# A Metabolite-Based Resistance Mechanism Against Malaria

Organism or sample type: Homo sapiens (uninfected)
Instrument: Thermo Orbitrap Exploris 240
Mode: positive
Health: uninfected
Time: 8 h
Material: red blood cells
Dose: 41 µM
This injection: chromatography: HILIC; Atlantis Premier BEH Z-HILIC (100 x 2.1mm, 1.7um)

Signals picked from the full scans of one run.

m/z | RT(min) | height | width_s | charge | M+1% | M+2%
212.072 | 1.86 | 1.4e5 | 15 | - | - | -
783.233 | 1.88 | 2.8e5 | 15 | - | - | -
83.060 | 1.88 | 2.7e5 | 16 | - | - | -
194.117 | 1.88 | 2.1e5 | 16 | - | - | -
88.075 | 1.88 | 1.9e5 | 81 | - | - | -
184.096 | 1.88 | 1.6e5 | 11 | 1 | 12 | -
247.173 | 1.89 | 1.9e5 | 13 | - | - | -
195.122 | 1.95 | 4.5e5 | 57 | - | - | -
230.095 | 1.97 | 6.9e4 | 15 | - | - | -
159.047 | 1.97 | 6.8e4 | 8 | - | - | -
171.149 | 2.00 | 3.0e5 | 16 | - | - | -
266.138 | 2.01 | 1.2e5 | 12 | - | - | -
314.180 | 2.01 | 8.3e4 | 18 | 1 | 17 | -
160.108 | 2.05 | 8.5e4 | 7 | - | - | -
397.153 | 2.06 | 9.6e4 | 9 | 1 | 23 | -
116.107 | 2.08 | 8.1e4 | 11 | - | - | -
76.039 | 2.11 | 3.0e5 | 17 | - | - | -
244.154 | 2.11 | 2.3e5 | 13 | 1 | 15 | -
97.076 | 2.11 | 1.7e5 | 37 | - | - | -
353.047 | 2.11 | 9.6e4 | 7 | - | - | -
692.184 | 2.14 | 1.3e5 | 6 | 1 | 42 | -
246.206 | 2.14 | 7.8e4 | 13 | - | - | -
380.255 | 2.14 | 7.5e4 | 17 | - | - | -
135.103 | 2.17 | 5.8e4 | 10 | - | - | -
100.112 | 2.19 | 1.5e5 | 57 | - | - | -
382.271 | 2.26 | 6.5e4 | 22 | 1 | 24 | -
152.070 | 2.28 | 3.0e5 | 16 | - | - | -
120.065 | 2.28 | 1.5e5 | 9 | - | - | -
347.123 | 2.28 | 1.1e5 | 18 | 1 | 25 | -
214.088 | 2.28 | 5.9e4 | 14 | - | - | -
194.117 | 2.31 | 2.1e5 | 26 | - | - | -
136.061 | 2.33 | 4.4e5 | 11 | 1 | 6 | -
281.105 | 2.36 | 2.0e5 | 12 | 1 | 18 | 32
184.985 | 2.37 | 1.9e5 | 120 | - | - | -
171.149 | 2.39 | 2.9e5 | 35 | - | - | -
139.050 | 2.39 | 1.6e5 | 10 | 1 | 9 | -
393.338 | 2.39 | 6.0e4 | 30 | - | - | -
192.159 | 2.42 | 7.0e4 | 14 | - | - | -
182.103 | 2.48 | 4.2e5 | 4 | - | - | -
208.133 | 2.48 | 1.6e5 | 14 | - | - | -
